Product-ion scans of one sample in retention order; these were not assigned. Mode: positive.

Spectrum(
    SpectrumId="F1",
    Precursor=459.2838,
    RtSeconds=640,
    mz_values=[112.999, 134.981, 166.009, 169.025, 187.008, 191.008, 199.022, 268.078, 297.322, 350.038, 365.304, 367.274, 378.668, 397.252, 457.267, 457.346, 457.395, 459.281],
    intensity_values=[188, 173, 95, 164, 107, 113, 95, 90, 103, 106, 107, 90, 92, 110, 318, 1000, 90, 326]
)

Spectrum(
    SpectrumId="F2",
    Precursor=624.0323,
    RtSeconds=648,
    mz_values=[289.942, 329.957, 331.952, 351.959, 393.970, 413.974, 415.971, 455.986, 475.993, 477.987, 540.005, 541.005, 558.015, 622.029, 624.033],
    intensity_values=[13, 11, 20, 12, 32, 27, 24, 27, 34, 55, 132, 17, 51, 1000, 25]
)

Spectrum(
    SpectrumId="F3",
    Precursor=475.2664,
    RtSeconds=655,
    mz_values=[109.096, 134.978, 169.022, 176.986, 209.013, 339.282, 341.294, 341.367, 342.297, 343.193, 363.275, 379.274, 381.285, 382.291, 443.245, 457.259, 473.249, 475.267],
    intensity_values=[29, 281, 27, 30, 110, 28, 429, 28, 105, 91, 39, 46, 89, 37, 31, 73, 84, 1000]
)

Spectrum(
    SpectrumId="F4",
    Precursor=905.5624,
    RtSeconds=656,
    mz_values=[112.997, 129.099, 151.019, 169.022, 170.025, 187.033, 267.261, 339.280, 340.281, 340.768, 341.296, 342.299, 343.297, 355.169, 435.275, 436.277, 457.255, 475.269],
    intensity_values=[125, 22, 19, 947, 53, 73, 36, 51, 23, 19, 1000, 283, 31, 22, 268, 75, 19, 57]
)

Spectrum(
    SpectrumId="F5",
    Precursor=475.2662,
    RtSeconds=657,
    mz_values=[109.098, 134.978, 169.026, 176.988, 209.013, 267.260, 339.278, 341.296, 342.300, 343.183, 343.299, 381.286, 382.290, 443.243, 457.254, 458.257, 473.245, 475.267],
    intensity_values=[26, 232, 24, 57, 157, 24, 28, 368, 109, 51, 26, 99, 25, 54, 45, 29, 55, 1000]
)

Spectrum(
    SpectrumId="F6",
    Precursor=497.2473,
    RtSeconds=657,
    mz_values=[112.999, 124.934, 137.060, 137.125, 156.959, 169.021, 184.068, 212.983, 339.277, 341.295, 342.301, 436.368, 463.207, 465.220, 466.226, 467.226, 495.233, 497.248],
    intensity_values=[193, 142, 55, 99, 429, 376, 121, 91, 59, 327, 132, 51, 61, 621, 165, 83, 88, 1000]
)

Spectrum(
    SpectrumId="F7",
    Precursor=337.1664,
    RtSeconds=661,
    mz_values=[122.974, 131.004, 140.995, 151.003, 153.021, 154.996, 157.013, 164.998, 167.037, 170.994, 174.992, 176.991, 182.995, 184.987, 185.007, 189.004, 199.024, 209.010],
    intensity_values=[463, 405, 384, 374, 395, 347, 450, 397, 442, 1000, 390, 395, 529, 343, 450, 806, 407, 345]
)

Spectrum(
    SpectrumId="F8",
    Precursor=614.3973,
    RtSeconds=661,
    mz_values=[210.036, 224.050, 238.064, 251.072, 264.079, 275.070, 277.087, 278.095, 281.078, 295.098, 305.122, 309.114, 332.145, 334.159, 335.163, 336.171, 337.164, 352.168],
    intensity_values=[212, 173, 203, 101, 139, 126, 325, 275, 110, 385, 107, 109, 222, 1000, 473, 109, 109, 167]
)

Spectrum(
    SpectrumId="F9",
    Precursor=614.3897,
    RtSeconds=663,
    mz_values=[177.113, 181.997, 224.042, 238.061, 254.066, 263.072, 275.065, 277.084, 278.093, 289.088, 291.095, 295.098, 332.144, 333.150, 334.155, 335.159, 337.169, 352.166],
    intensity_values=[122, 194, 210, 143, 126, 154, 307, 181, 211, 144, 186, 121, 166, 161, 1000, 599, 143, 240]
)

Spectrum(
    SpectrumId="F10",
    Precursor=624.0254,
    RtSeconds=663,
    mz_values=[289.939, 290.923, 331.948, 351.957, 393.965, 413.970, 415.968, 455.981, 475.988, 477.981, 539.999, 540.999, 558.009, 622.021, 624.025],
    intensity_values=[16, 12, 17, 14, 40, 30, 17, 25, 30, 54, 128, 14, 46, 1000, 27]
)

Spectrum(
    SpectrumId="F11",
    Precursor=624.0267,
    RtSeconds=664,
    mz_values=[269.934, 289.939, 290.923, 331.949, 333.946, 351.954, 393.965, 413.970, 415.965, 455.981, 457.977, 475.987, 477.981, 539.999, 541.002, 558.008, 622.022, 624.025],
    intensity_values=[16, 16, 15, 23, 10, 25, 50, 26, 28, 32, 21, 37, 67, 135, 25, 43, 1000, 19]
)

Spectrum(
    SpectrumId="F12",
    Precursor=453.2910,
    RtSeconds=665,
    mz_values=[95.084, 97.101, 109.099, 112.998, 113.057, 123.116, 135.116, 169.024, 170.026, 171.023, 187.033, 267.264, 285.277, 339.283, 340.285, 341.300, 342.303, 343.306],
    intensity_values=[18, 22, 19, 467, 14, 25, 21, 1000, 82, 39, 66, 27, 29, 73, 38, 845, 178, 39]
)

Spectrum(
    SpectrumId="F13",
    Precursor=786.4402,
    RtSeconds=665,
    mz_values=[169.022, 184.072, 210.922, 240.955, 249.116, 260.965, 309.273, 334.156, 335.162, 338.180, 341.301, 352.166, 353.167, 447.158, 475.265, 520.183, 524.219, 786.437],
    intensity_values=[208, 922, 194, 214, 199, 263, 375, 1000, 395, 219, 422, 223, 203, 344, 214, 263, 230, 205]
)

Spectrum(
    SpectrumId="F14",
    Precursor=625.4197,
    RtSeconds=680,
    mz_values=[245.931, 269.929, 289.937, 331.945, 351.949, 393.962, 413.964, 415.961, 455.975, 475.983, 477.976, 478.977, 539.992, 540.995, 558.001, 559.004, 622.014, 623.017],
    intensity_values=[16, 22, 16, 32, 16, 36, 27, 22, 41, 28, 65, 30, 151, 54, 65, 21, 1000, 356]
)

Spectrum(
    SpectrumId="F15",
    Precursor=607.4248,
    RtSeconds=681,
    mz_values=[127.992, 129.972, 141.971, 142.007, 170.003, 184.018, 188.011, 198.033, 226.068, 301.208, 309.277, 310.158, 311.165, 312.169, 329.178, 347.187, 351.226, 352.229],
    intensity_values=[177, 128, 280, 261, 434, 236, 294, 140, 164, 135, 174, 451, 161, 159, 458, 234, 1000, 287]
)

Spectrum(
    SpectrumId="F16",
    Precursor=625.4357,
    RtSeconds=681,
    mz_values=[125.992, 311.947, 331.951, 351.958, 369.208, 393.968, 394.975, 413.975, 415.973, 455.988, 475.994, 477.986, 540.005, 541.006, 558.018, 559.021, 622.029, 623.032],
    intensity_values=[23, 17, 27, 23, 17, 44, 17, 30, 26, 32, 28, 58, 176, 39, 42, 21, 1000, 339]
)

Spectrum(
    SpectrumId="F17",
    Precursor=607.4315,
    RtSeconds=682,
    mz_values=[102.071, 113.975, 129.972, 141.971, 159.985, 173.997, 184.023, 188.013, 212.048, 226.066, 254.096, 301.214, 309.280, 310.162, 311.171, 329.181, 347.190, 351.230],
    intensity_values=[377, 430, 418, 368, 285, 320, 471, 565, 333, 285, 363, 297, 462, 1000, 887, 345, 377, 317]
)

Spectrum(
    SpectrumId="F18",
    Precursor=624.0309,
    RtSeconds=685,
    mz_values=[287.946, 289.943, 290.926, 331.954, 351.959, 353.955, 393.969, 413.975, 415.971, 455.986, 457.985, 475.992, 477.989, 540.004, 541.007, 558.015, 622.029, 624.033],
    intensity_values=[13, 15, 10, 21, 13, 13, 40, 22, 24, 34, 11, 34, 76, 139, 23, 56, 1000, 26]
)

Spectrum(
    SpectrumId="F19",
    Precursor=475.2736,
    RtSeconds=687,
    mz_values=[112.999, 134.981, 193.194, 202.946, 209.045, 251.041, 267.148, 307.103, 309.209, 329.973, 339.226, 341.300, 352.277, 363.166, 381.293, 457.260, 473.251, 475.276],
    intensity_values=[155, 421, 99, 103, 106, 433, 92, 212, 96, 95, 142, 391, 93, 246, 127, 178, 135, 1000]
)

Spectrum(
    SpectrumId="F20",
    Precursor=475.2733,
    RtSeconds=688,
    mz_values=[95.085, 109.098, 113.129, 134.980, 136.929, 158.909, 209.015, 251.043, 289.911, 307.105, 339.281, 341.303, 342.305, 363.166, 364.193, 365.169, 367.315, 475.273],
    intensity_values=[138, 95, 95, 300, 95, 102, 267, 373, 98, 105, 103, 526, 116, 272, 108, 99, 162, 1000]
)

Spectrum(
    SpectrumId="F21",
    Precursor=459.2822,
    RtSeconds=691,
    mz_values=[113.000, 113.961, 114.003, 134.983, 175.015, 176.990, 191.008, 192.010, 245.889, 255.971, 280.968, 291.092, 343.918, 365.305, 367.315, 368.327, 427.259, 459.286],
    intensity_values=[197, 152, 141, 270, 126, 165, 268, 123, 119, 125, 121, 126, 134, 169, 234, 143, 128, 1000]
)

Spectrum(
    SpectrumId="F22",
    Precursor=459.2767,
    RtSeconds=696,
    mz_values=[112.997, 113.999, 116.969, 125.102, 134.980, 135.005, 143.000, 169.021, 191.003, 233.190, 365.299, 366.301, 367.314, 377.213, 421.124, 427.265, 457.324, 459.278],
    intensity_values=[191, 79, 126, 89, 135, 89, 81, 216, 617, 85, 165, 137, 139, 86, 128, 89, 94, 1000]
)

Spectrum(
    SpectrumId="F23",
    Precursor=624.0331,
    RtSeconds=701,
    mz_values=[269.934, 287.947, 289.942, 331.952, 351.957, 353.956, 393.969, 413.976, 415.971, 455.986, 457.982, 475.993, 477.988, 540.006, 541.008, 558.015, 622.029, 624.033],
    intensity_values=[15, 11, 15, 17, 17, 11, 32, 19, 23, 25, 14, 32, 50, 132, 18, 51, 1000, 23]
)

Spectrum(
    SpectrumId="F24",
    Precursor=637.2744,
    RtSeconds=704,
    mz_values=[147.109, 166.078, 239.032, 241.054, 286.857, 337.005, 361.176, 393.066, 394.070, 469.095, 497.236, 525.154, 526.158, 527.160, 581.213, 582.217, 583.221, 637.272],
    intensity_values=[96, 101, 90, 61, 70, 496, 73, 552, 188, 120, 64, 348, 62, 94, 1000, 584, 249, 336]
)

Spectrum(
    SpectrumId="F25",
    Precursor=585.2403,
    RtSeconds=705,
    mz_values=[166.078, 226.062, 227.101, 244.943, 257.117, 262.928, 271.130, 286.118, 287.124, 288.136, 299.124, 300.127, 301.136, 301.190, 316.804, 455.956, 465.200, 557.990],
    intensity_values=[17, 18, 20, 26, 22, 19, 47, 44, 22, 19, 1000, 197, 30, 23, 19, 25, 20, 38]
)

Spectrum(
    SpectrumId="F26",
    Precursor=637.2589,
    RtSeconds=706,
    mz_values=[147.106, 161.119, 163.003, 227.028, 239.028, 260.968, 336.999, 338.002, 393.058, 394.059, 469.083, 470.083, 525.141, 526.143, 581.201, 582.204, 583.209, 637.258],
    intensity_values=[98, 33, 49, 26, 103, 34, 384, 47, 468, 121, 84, 45, 417, 96, 1000, 337, 99, 289]
)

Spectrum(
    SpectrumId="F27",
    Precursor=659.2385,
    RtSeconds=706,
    mz_values=[115.948, 120.072, 136.085, 165.041, 166.090, 188.089, 199.115, 206.997, 208.777, 221.123, 256.118, 310.138, 391.135, 501.208, 581.206, 583.205, 639.265, 659.239],
    intensity_values=[25, 27, 26, 29, 28, 24, 34, 27, 28, 28, 26, 29, 47, 26, 31, 57, 39, 1000]
)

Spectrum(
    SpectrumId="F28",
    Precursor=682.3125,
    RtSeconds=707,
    mz_values=[144.068, 199.988, 337.005, 357.115, 393.058, 394.053, 481.238, 483.252, 525.143, 526.148, 564.386, 581.200, 582.201, 583.205, 584.213, 637.258, 638.265, 639.263],
    intensity_values=[98, 87, 211, 91, 197, 148, 91, 89, 204, 252, 91, 1000, 774, 261, 96, 682, 546, 268]
)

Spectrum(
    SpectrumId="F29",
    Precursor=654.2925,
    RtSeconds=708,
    mz_values=[144.067, 168.060, 314.160, 337.002, 338.008, 390.850, 393.060, 394.062, 394.896, 525.153, 525.256, 526.159, 581.207, 582.219, 583.221, 616.146, 637.265, 638.270],
    intensity_values=[156, 138, 162, 498, 176, 156, 160, 178, 162, 275, 200, 188, 1000, 277, 162, 156, 658, 318]
)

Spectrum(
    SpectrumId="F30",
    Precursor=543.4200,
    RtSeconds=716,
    mz_values=[133.087, 144.079, 146.022, 179.149, 191.000, 198.034, 271.925, 276.943, 280.931, 283.971, 308.901, 326.943, 359.028, 400.810, 455.333, 477.821, 500.283, 543.422],
    intensity_values=[82, 90, 87, 76, 83, 87, 95, 80, 75, 79, 76, 90, 79, 80, 78, 78, 83, 1000]
)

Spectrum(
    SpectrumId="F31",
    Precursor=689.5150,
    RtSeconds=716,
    mz_values=[116.966, 120.084, 133.086, 173.996, 188.099, 196.014, 210.112, 239.227, 239.888, 259.244, 271.110, 335.280, 404.428, 471.844, 473.266, 494.232, 549.126, 689.514],
    intensity_values=[106, 99, 138, 89, 98, 85, 91, 113, 95, 88, 103, 93, 91, 106, 95, 105, 92, 1000]
)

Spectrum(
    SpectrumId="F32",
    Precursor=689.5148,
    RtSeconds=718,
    mz_values=[115.088, 116.080, 130.064, 133.086, 144.082, 146.090, 177.112, 191.776, 192.104, 221.115, 238.963, 256.805, 274.940, 350.187, 373.203, 385.858, 405.232, 689.514],
    intensity_values=[91, 89, 115, 192, 118, 102, 95, 118, 106, 100, 99, 100, 94, 91, 100, 97, 89, 1000]
)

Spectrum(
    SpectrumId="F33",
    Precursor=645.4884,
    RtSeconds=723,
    mz_values=[146.092, 166.094, 177.112, 192.918, 200.017, 210.975, 279.202, 281.035, 327.224, 369.843, 377.274, 459.295, 473.305, 478.874, 524.676, 536.986, 643.750, 645.488],
    intensity_values=[92, 108, 95, 94, 97, 94, 95, 92, 91, 102, 91, 176, 91, 94, 92, 94, 89, 1000]
)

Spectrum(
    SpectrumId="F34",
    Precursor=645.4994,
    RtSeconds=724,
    mz_values=[120.084, 140.030, 144.078, 145.082, 184.021, 192.098, 232.131, 243.130, 259.302, 270.855, 301.012, 310.157, 347.182, 428.787, 475.304, 483.282, 643.129, 645.499],
    intensity_values=[97, 83, 134, 78, 134, 120, 107, 99, 85, 82, 94, 92, 83, 93, 96, 80, 124, 1000]
)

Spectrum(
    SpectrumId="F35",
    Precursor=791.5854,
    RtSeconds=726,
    mz_values=[120.081, 129.101, 133.086, 164.829, 165.079, 184.073, 185.079, 235.150, 249.098, 274.961, 282.989, 361.203, 363.064, 452.206, 476.165, 515.277, 788.606, 791.584],
    intensity_values=[121, 165, 93, 90, 90, 570, 150, 91, 98, 94, 129, 91, 118, 94, 98, 99, 169, 1000]
)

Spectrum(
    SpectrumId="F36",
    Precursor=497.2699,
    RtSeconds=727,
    mz_values=[96.055, 105.111, 127.146, 145.990, 152.998, 156.955, 188.935, 191.884, 219.184, 254.837, 266.752, 288.951, 290.107, 324.984, 349.228, 441.205, 465.234, 497.265],
    intensity_values=[442, 416, 493, 487, 474, 377, 377, 493, 468, 403, 428, 370, 493, 442, 474, 688, 597, 1000]
)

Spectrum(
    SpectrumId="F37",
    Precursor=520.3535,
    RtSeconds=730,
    mz_values=[199.895, 213.081, 237.168, 246.962, 251.042, 256.938, 266.972, 270.954, 288.970, 304.973, 306.988, 307.105, 308.110, 313.671, 340.196, 359.997, 363.172, 438.127],
    intensity_values=[456, 426, 358, 377, 471, 368, 348, 358, 422, 426, 623, 618, 387, 456, 774, 353, 1000, 549]
)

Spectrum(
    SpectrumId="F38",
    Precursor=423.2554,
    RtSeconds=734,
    mz_values=[117.963, 126.970, 155.011, 156.981, 158.996, 160.990, 170.996, 173.011, 174.992, 176.987, 184.986, 185.011, 189.008, 199.003, 199.028, 203.024, 341.198, 359.208],
    intensity_values=[323, 372, 353, 502, 541, 468, 825, 541, 1000, 523, 775, 559, 983, 345, 314, 422, 439, 364]
)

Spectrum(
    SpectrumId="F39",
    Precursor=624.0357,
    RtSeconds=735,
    mz_values=[287.947, 289.942, 331.954, 351.961, 373.965, 393.972, 395.966, 413.978, 415.973, 455.990, 475.995, 477.992, 540.007, 541.010, 558.020, 559.021, 622.032, 624.036],
    intensity_values=[11, 14, 22, 20, 10, 31, 11, 23, 19, 34, 35, 60, 132, 20, 41, 10, 1000, 18]
)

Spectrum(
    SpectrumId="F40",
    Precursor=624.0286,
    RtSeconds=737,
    mz_values=[269.933, 289.940, 309.947, 331.951, 351.955, 393.966, 395.964, 413.972, 415.967, 455.981, 457.979, 475.989, 477.984, 540.000, 541.001, 558.010, 622.023, 624.026],
    intensity_values=[14, 20, 15, 27, 16, 43, 13, 33, 32, 39, 18, 33, 67, 172, 15, 58, 1000, 24]
)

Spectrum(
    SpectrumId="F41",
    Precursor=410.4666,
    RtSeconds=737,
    mz_values=[112.998, 139.031, 142.144, 142.965, 165.036, 169.051, 187.940, 198.998, 214.250, 230.057, 236.068, 242.065, 256.092, 259.037, 259.098, 317.751, 365.209, 410.467],
    intensity_values=[98, 97, 84, 84, 86, 86, 84, 84, 89, 85, 82, 82, 94, 85, 110, 105, 86, 1000]
)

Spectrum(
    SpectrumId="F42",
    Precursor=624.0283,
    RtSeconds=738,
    mz_values=[247.929, 269.933, 287.944, 289.942, 291.935, 331.949, 351.956, 393.967, 413.971, 415.967, 455.983, 475.988, 477.984, 540.001, 541.002, 558.012, 622.024, 624.028],
    intensity_values=[13, 15, 11, 14, 14, 22, 20, 36, 31, 20, 37, 44, 80, 167, 22, 51, 1000, 35]
)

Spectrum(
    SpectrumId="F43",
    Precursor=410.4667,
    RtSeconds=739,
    mz_values=[104.105, 111.078, 144.993, 152.991, 170.006, 172.031, 187.006, 189.003, 198.141, 199.001, 205.013, 209.137, 239.071, 251.145, 347.778, 367.205, 408.227, 410.466],
    intensity_values=[125, 116, 133, 209, 116, 116, 127, 193, 122, 204, 120, 116, 124, 140, 118, 155, 135, 1000]
)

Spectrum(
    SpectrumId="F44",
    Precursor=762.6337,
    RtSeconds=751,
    mz_values=[124.086, 133.096, 163.017, 168.117, 184.083, 185.082, 185.174, 282.180, 331.114, 333.150, 347.213, 414.877, 512.935, 518.528, 548.126, 552.813, 751.499, 760.630],
    intensity_values=[69, 47, 64, 56, 1000, 48, 44, 48, 43, 43, 43, 46, 44, 45, 45, 43, 52, 71]
)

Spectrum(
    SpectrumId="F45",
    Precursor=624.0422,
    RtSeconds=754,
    mz_values=[269.944, 289.948, 331.960, 351.967, 371.974, 393.978, 411.989, 413.986, 415.980, 455.995, 457.994, 476.003, 477.999, 540.015, 541.019, 558.027, 622.042, 624.045],
    intensity_values=[14, 19, 18, 23, 11, 39, 13, 25, 35, 29, 19, 42, 59, 179, 25, 47, 1000, 30]
)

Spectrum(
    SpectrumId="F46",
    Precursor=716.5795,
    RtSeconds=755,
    mz_values=[184.075, 184.889, 252.277, 264.273, 265.277, 266.283, 276.275, 282.284, 300.294, 314.294, 318.304, 506.504, 518.503, 519.505, 520.519, 536.510, 537.511, 538.525],
    intensity_values=[91, 76, 215, 1000, 364, 93, 71, 187, 129, 76, 87, 156, 249, 178, 102, 132, 94, 200]
)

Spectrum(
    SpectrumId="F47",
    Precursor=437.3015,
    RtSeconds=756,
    mz_values=[95.088, 112.999, 135.122, 157.011, 169.025, 188.011, 217.052, 235.244, 241.041, 247.169, 271.094, 284.346, 289.117, 297.792, 325.321, 380.252, 409.798, 435.325],
    intensity_values=[142, 1000, 86, 118, 630, 80, 84, 85, 81, 89, 85, 84, 95, 81, 90, 80, 99, 100]
)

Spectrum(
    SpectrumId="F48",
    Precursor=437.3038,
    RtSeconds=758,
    mz_values=[109.102, 113.000, 116.971, 128.001, 137.002, 137.129, 139.015, 158.991, 169.026, 169.056, 170.032, 171.027, 184.075, 184.994, 189.007, 214.007, 310.099, 400.140],
    intensity_values=[76, 686, 71, 65, 81, 66, 96, 66, 1000, 65, 104, 113, 66, 67, 76, 66, 68, 64]
)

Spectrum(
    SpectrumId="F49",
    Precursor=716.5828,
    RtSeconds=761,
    mz_values=[184.076, 252.275, 253.283, 264.273, 265.276, 266.284, 272.264, 282.283, 283.290, 506.501, 507.505, 518.505, 519.508, 520.520, 536.515, 537.523, 538.529, 698.567],
    intensity_values=[80, 216, 73, 1000, 244, 49, 67, 80, 55, 170, 46, 389, 152, 97, 174, 52, 89, 78]
)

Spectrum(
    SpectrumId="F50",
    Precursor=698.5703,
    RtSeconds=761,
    mz_values=[117.958, 134.076, 177.098, 184.077, 200.021, 265.837, 283.270, 284.824, 310.171, 328.895, 343.241, 439.868, 483.057, 520.511, 521.523, 534.109, 623.045, 695.460],
    intensity_values=[88, 103, 127, 1000, 88, 107, 90, 184, 108, 110, 91, 100, 103, 162, 108, 93, 95, 95]
)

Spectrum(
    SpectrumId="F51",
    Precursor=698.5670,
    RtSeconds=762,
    mz_values=[101.082, 133.085, 133.990, 144.084, 147.084, 184.077, 188.944, 254.150, 264.270, 341.308, 355.964, 383.241, 426.101, 518.512, 523.278, 531.454, 604.959, 622.048],
    intensity_values=[113, 122, 132, 130, 113, 1000, 115, 111, 297, 181, 106, 118, 120, 141, 132, 129, 113, 110]
)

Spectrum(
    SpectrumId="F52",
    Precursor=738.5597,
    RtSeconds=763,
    mz_values=[89.058, 125.004, 155.073, 184.078, 195.094, 231.126, 241.052, 293.225, 316.011, 324.227, 358.225, 394.957, 424.154, 514.269, 622.034, 718.916, 736.599, 738.559],
    intensity_values=[48, 48, 57, 272, 72, 48, 47, 47, 48, 56, 47, 52, 57, 50, 56, 60, 48, 1000]
)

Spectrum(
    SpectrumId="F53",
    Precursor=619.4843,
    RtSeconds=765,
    mz_values=[269.931, 289.938, 290.001, 311.944, 331.949, 351.954, 393.967, 395.962, 413.972, 415.966, 455.982, 457.982, 475.988, 477.985, 540.001, 541.003, 558.012, 619.486],
    intensity_values=[65, 93, 65, 67, 102, 87, 277, 80, 97, 150, 238, 99, 198, 513, 1000, 133, 448, 94]
)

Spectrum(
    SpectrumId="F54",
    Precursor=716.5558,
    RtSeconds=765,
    mz_values=[135.114, 252.264, 253.267, 264.264, 265.267, 272.252, 282.275, 283.278, 506.483, 518.484, 519.489, 520.497, 521.499, 536.494, 537.497, 538.511, 698.542, 699.549],
    intensity_values=[35, 276, 43, 1000, 219, 66, 118, 48, 69, 255, 123, 59, 29, 148, 43, 56, 39, 42]
)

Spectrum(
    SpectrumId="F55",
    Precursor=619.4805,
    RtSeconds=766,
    mz_values=[267.941, 289.936, 331.947, 339.246, 351.952, 353.952, 393.964, 411.975, 413.970, 415.964, 455.981, 475.985, 477.983, 478.982, 539.998, 540.997, 558.008, 619.480],
    intensity_values=[87, 78, 150, 96, 111, 94, 236, 94, 263, 170, 190, 180, 349, 87, 1000, 98, 387, 102]
)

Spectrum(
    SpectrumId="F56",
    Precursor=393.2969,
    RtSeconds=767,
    mz_values=[117.957, 120.089, 121.102, 149.024, 158.995, 173.008, 174.988, 181.051, 184.987, 185.010, 189.005, 195.069, 199.006, 293.132, 313.175, 349.344, 364.947, 393.299],
    intensity_values=[104, 87, 94, 1000, 156, 237, 169, 133, 130, 134, 89, 89, 108, 107, 148, 88, 99, 191]
)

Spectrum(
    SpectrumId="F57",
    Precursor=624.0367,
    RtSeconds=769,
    mz_values=[289.944, 290.927, 311.948, 331.956, 393.971, 395.965, 413.981, 415.975, 455.988, 457.985, 475.995, 477.992, 540.009, 541.007, 558.018, 559.016, 622.032, 624.033],
    intensity_values=[12, 15, 14, 19, 42, 18, 20, 22, 31, 12, 40, 41, 144, 17, 54, 12, 1000, 21]
)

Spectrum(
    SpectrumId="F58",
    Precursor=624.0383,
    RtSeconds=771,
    mz_values=[269.943, 290.928, 331.956, 333.949, 351.961, 353.961, 393.975, 413.979, 415.976, 455.991, 457.983, 475.996, 477.993, 540.010, 541.017, 558.021, 622.034, 624.042],
    intensity_values=[13, 11, 19, 11, 20, 11, 35, 37, 24, 30, 10, 40, 62, 144, 29, 55, 1000, 22]
)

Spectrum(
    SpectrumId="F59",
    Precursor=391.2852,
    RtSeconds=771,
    mz_values=[123.968, 133.971, 145.101, 149.023, 150.029, 170.996, 209.015, 210.200, 234.898, 240.054, 249.907, 254.145, 298.251, 313.172, 321.207, 363.028, 371.252, 389.350],
    intensity_values=[111, 85, 99, 1000, 206, 85, 92, 111, 99, 106, 115, 116, 108, 102, 113, 86, 120, 111]
)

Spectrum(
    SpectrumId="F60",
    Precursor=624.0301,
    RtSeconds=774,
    mz_values=[125.990, 329.956, 331.953, 351.959, 393.969, 413.974, 415.972, 416.963, 455.987, 457.985, 475.993, 477.987, 478.989, 540.003, 541.009, 558.013, 622.027, 624.030],
    intensity_values=[12, 14, 15, 17, 31, 12, 21, 11, 29, 19, 34, 55, 12, 159, 18, 46, 1000, 35]
)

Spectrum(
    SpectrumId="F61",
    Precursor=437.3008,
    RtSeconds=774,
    mz_values=[94.992, 95.009, 113.000, 116.970, 142.992, 156.989, 158.968, 168.879, 169.024, 169.052, 170.033, 170.991, 181.025, 191.993, 193.061, 225.197, 285.221, 307.798],
    intensity_values=[109, 122, 754, 109, 107, 99, 106, 116, 1000, 141, 172, 112, 106, 114, 106, 109, 119, 99]
)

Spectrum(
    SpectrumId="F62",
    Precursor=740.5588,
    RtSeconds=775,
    mz_values=[162.907, 172.147, 177.117, 184.073, 232.137, 265.253, 354.190, 356.204, 373.198, 414.211, 462.289, 481.268, 521.187, 545.061, 586.318, 599.501, 738.540, 740.559],
    intensity_values=[114, 60, 71, 83, 76, 56, 61, 55, 67, 54, 55, 56, 55, 57, 59, 91, 218, 1000]
)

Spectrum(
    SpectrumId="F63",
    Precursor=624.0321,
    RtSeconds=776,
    mz_values=[289.942, 331.952, 351.960, 353.956, 393.967, 413.973, 415.970, 455.987, 457.982, 475.989, 477.987, 540.003, 541.006, 558.012, 622.027, 624.030],
    intensity_values=[11, 12, 15, 13, 24, 16, 20, 19, 13, 36, 46, 118, 12, 30, 1000, 31]
)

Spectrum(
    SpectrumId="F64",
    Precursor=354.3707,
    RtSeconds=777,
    mz_values=[102.092, 125.000, 135.867, 145.079, 166.069, 182.195, 184.071, 185.072, 214.246, 230.142, 255.058, 264.267, 265.267, 278.145, 284.292, 285.299, 302.298, 354.370],
    intensity_values=[100, 156, 45, 47, 83, 44, 1000, 110, 46, 66, 44, 162, 70, 48, 403, 47, 59, 686]
)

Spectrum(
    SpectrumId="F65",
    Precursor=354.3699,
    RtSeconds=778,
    mz_values=[58.997, 86.094, 105.114, 109.103, 124.999, 184.072, 185.075, 214.260, 221.126, 231.142, 241.077, 250.066, 256.257, 264.273, 265.258, 284.294, 300.152, 354.370],
    intensity_values=[86, 88, 78, 74, 194, 1000, 227, 69, 72, 93, 73, 69, 106, 80, 72, 172, 72, 504]
)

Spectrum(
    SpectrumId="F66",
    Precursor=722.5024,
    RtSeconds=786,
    mz_values=[48.064, 93.067, 98.068, 131.085, 146.976, 147.082, 184.072, 266.280, 279.265, 280.269, 359.253, 360.254, 364.262, 521.518, 539.521, 544.510, 582.492, 583.504],
    intensity_values=[117, 175, 131, 198, 154, 121, 886, 170, 166, 123, 1000, 242, 266, 159, 149, 140, 165, 135]
)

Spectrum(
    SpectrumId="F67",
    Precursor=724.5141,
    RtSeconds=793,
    mz_values=[95.084, 119.085, 131.080, 147.113, 148.115, 169.084, 187.147, 203.176, 279.261, 359.254, 361.268, 362.272, 364.254, 365.261, 542.482, 544.516, 583.501, 644.809],
    intensity_values=[237, 161, 150, 122, 169, 126, 112, 118, 140, 157, 1000, 236, 386, 110, 119, 166, 169, 112]
)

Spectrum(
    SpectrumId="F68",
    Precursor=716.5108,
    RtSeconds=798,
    mz_values=[109.097, 121.095, 137.131, 151.144, 184.070, 185.080, 216.059, 239.226, 263.231, 306.279, 337.334, 351.253, 391.848, 399.269, 463.231, 575.494, 576.494, 577.503],
    intensity_values=[100, 100, 139, 166, 543, 80, 80, 77, 145, 109, 120, 82, 84, 83, 87, 1000, 389, 99]
)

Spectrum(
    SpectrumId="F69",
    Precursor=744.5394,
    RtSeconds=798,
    mz_values=[120.962, 125.002, 138.166, 147.916, 148.115, 151.144, 184.071, 265.260, 266.281, 364.257, 385.265, 420.507, 600.498, 601.507, 602.517, 702.385, 703.451, 744.539],
    intensity_values=[63, 75, 75, 74, 61, 68, 1000, 64, 72, 133, 360, 71, 62, 325, 143, 61, 102, 66]
)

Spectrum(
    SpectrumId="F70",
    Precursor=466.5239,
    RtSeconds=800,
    mz_values=[112.995, 123.114, 137.126, 149.021, 169.023, 187.070, 188.993, 197.108, 198.994, 240.960, 295.151, 298.355, 351.242, 353.148, 353.335, 384.123, 419.277, 466.521],
    intensity_values=[279, 82, 78, 141, 189, 86, 82, 76, 84, 81, 77, 87, 79, 96, 87, 79, 78, 1000]
)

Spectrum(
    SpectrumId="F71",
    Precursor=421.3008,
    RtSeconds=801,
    mz_values=[98.973, 142.998, 149.018, 154.081, 167.035, 170.988, 171.137, 182.018, 197.147, 211.069, 223.081, 275.109, 309.177, 331.055, 365.239, 366.241, 376.201, 421.301],
    intensity_values=[75, 81, 241, 77, 90, 95, 80, 93, 80, 84, 78, 82, 242, 91, 158, 125, 100, 1000]
)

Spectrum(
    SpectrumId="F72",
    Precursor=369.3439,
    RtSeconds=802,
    mz_values=[105.071, 109.100, 119.083, 133.098, 135.115, 137.128, 145.098, 147.114, 149.128, 161.129, 163.146, 175.146, 189.163, 203.171, 215.175, 257.221, 259.237, 369.343],
    intensity_values=[221, 576, 254, 298, 394, 243, 287, 1000, 306, 883, 190, 453, 227, 184, 266, 169, 202, 365]
)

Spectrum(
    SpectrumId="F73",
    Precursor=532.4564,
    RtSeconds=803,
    mz_values=[104.999, 127.144, 133.094, 141.050, 143.016, 175.989, 236.231, 245.878, 252.947, 262.248, 291.206, 325.293, 334.346, 404.296, 453.307, 529.292, 530.421, 532.455],
    intensity_values=[122, 116, 104, 112, 126, 114, 112, 118, 104, 138, 126, 120, 118, 126, 108, 116, 110, 1000]
)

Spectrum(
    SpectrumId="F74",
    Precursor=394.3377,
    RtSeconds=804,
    mz_values=[134.094, 135.096, 282.216, 322.243, 323.252, 324.261, 394.338],
    intensity_values=[130, 11, 7, 17, 29, 12, 1000]
)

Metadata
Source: Homo sapiens
Acquired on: maXis
Preparation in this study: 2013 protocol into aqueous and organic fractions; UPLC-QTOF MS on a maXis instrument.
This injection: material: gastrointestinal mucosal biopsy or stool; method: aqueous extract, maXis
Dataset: Human dataset
Accession: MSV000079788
